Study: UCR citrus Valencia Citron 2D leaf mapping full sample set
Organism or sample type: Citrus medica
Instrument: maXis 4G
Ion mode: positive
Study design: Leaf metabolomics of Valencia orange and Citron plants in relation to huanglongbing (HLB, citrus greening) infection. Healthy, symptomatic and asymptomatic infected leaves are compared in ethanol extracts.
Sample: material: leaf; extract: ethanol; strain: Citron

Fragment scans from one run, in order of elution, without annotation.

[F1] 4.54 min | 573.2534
88.0739 (12) 121.0215 (11) 213.1492 (11) 223.1001 (10) 233.9898 (33) 235.0337 (15) 257.0751 (11) 277.9636 (17) 283.0929 (8) 287.2259 (12) 292.0080 (8) 294.8092 (9) 330.0710 (9) 379.9810 (8) 385.0983 (8) 431.1481 (8) 447.0869 (11) 492.9914 (10) 516.5931 (13) 570.2478 (10) 570.3126 (11) 573.2568 (100)

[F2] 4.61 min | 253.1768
151.1111 (4) 175.1336 (6) 213.9211 (5) 223.0765 (4) 229.0373 (4) 253.1763 (100)

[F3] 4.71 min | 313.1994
119.0537 (1) 124.0821 (1) 148.0534 (1) 149.0598 (2) 157.0434 (1) 177.0480 (1) 191.0614 (1) 195.1047 (2) 204.0921 (2) 221.0948 (1) 223.9993 (1) 227.0737 (1) 262.2640 (1) 266.1646 (2) 271.0292 (1) 271.1294 (1) 277.1968 (1) 279.0164 (2) 298.0980 (1) 304.0723 (1) 311.1841 (4) 313.1971 (100)

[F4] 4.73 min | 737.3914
88.0516 (9) 142.0464 (9) 180.9914 (6) 213.0750 (8) 237.1274 (7) 474.8880 (6) 491.3175 (7) 491.3535 (10) 497.5038 (9) 517.3386 (16) 521.0354 (7) 532.3687 (8) 533.5258 (7) 571.2352 (8) 617.9144 (7) 633.3928 (8) 651.3904 (32) 693.4059 (100) 694.4027 (31) 699.1090 (9) 700.0554 (10) 737.3987 (69)

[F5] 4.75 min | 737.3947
186.0948 (9) 246.8750 (9) 296.8485 (9) 332.9289 (10) 372.0539 (9) 391.0232 (10) 451.0563 (12) 451.3669 (11) 453.0424 (11) 468.3845 (12) 471.3303 (11) 472.3297 (13) 473.4545 (11) 475.4238 (17) 489.3400 (12) 517.3284 (24) 553.2516 (11) 693.3988 (79) 694.4075 (15) 695.4310 (13) 717.0048 (14) 737.3958 (100)

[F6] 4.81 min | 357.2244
112.9942 (8) 147.0424 (7) 243.1030 (8) 255.1452 (11) 279.0241 (10) 284.9774 (9) 285.0949 (12) 288.0838 (6) 309.0714 (10) 316.0413 (10) 319.8588 (6) 333.0055 (5) 354.9961 (9) 355.2502 (8) 357.2248 (100)

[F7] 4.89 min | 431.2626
97.9820 (10) 145.0225 (8) 158.9951 (10) 164.1260 (8) 165.1635 (7) 208.9375 (7) 221.0892 (8) 237.1159 (5) 255.0519 (6) 273.1324 (6) 293.1736 (5) 329.0789 (9) 365.1664 (6) 370.2328 (3) 371.2418 (10) 422.6900 (10) 431.2634 (100)

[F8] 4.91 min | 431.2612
172.9745 (5) 206.9521 (7) 227.0536 (6) 239.1133 (7) 273.9696 (11) 283.1842 (8) 291.9806 (10) 329.0817 (5) 333.0013 (5) 339.0363 (5) 366.1910 (11) 391.1734 (11) 397.1563 (6) 412.2282 (8) 429.2797 (15) 431.2592 (100)

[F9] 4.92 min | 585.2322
121.0250 (23) 255.0582 (14) 257.0847 (20) 287.1316 (13) 299.1295 (33) 315.8380 (15) 329.1415 (33) 330.1320 (13) 333.1028 (14) 383.1860 (23) 395.1492 (13) 413.1680 (15) 431.1692 (100) 432.1621 (20) 449.1701 (35) 466.1849 (20) 473.1386 (15) 501.1949 (28) 549.2021 (21) 566.5692 (18) 567.2238 (89) 568.2244 (26)

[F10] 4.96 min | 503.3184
182.0120 (10) 203.1760 (8) 233.1808 (7) 286.1797 (7) 299.0936 (8) 300.9013 (7) 301.1175 (6) 309.0653 (6) 325.1164 (7) 366.8720 (7) 367.1480 (7) 381.4316 (9) 402.2671 (9) 403.4842 (6) 407.0530 (6) 420.8759 (8) 429.1571 (7) 463.0114 (6) 483.3401 (6) 500.3526 (6) 501.3063 (23) 503.3192 (100)

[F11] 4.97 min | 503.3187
117.0910 (1) 130.0529 (1) 147.0419 (1) 154.0979 (2) 201.1291 (2) 294.1689 (1) 302.0922 (3) 334.9790 (2) 357.6573 (2) 379.0725 (2) 398.1430 (2) 414.1060 (1) 447.8661 (2) 448.6815 (3) 454.5511 (2) 473.1138 (2) 483.3496 (2) 500.3753 (4) 501.3040 (11) 501.4684 (2) 503.3187 (100)

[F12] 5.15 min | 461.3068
249.1521 (3) 297.0319 (3) 335.0993 (3) 354.0252 (4) 356.1261 (4) 367.2172 (3) 376.8793 (3) 383.0963 (3) 394.4586 (3) 396.0276 (3) 404.3676 (3) 405.2640 (3) 409.2018 (3) 411.5019 (3) 414.5039 (3) 435.7356 (3) 439.9442 (4) 446.9937 (3) 454.7653 (3) 456.3537 (4) 459.2939 (20) 461.3096 (100)
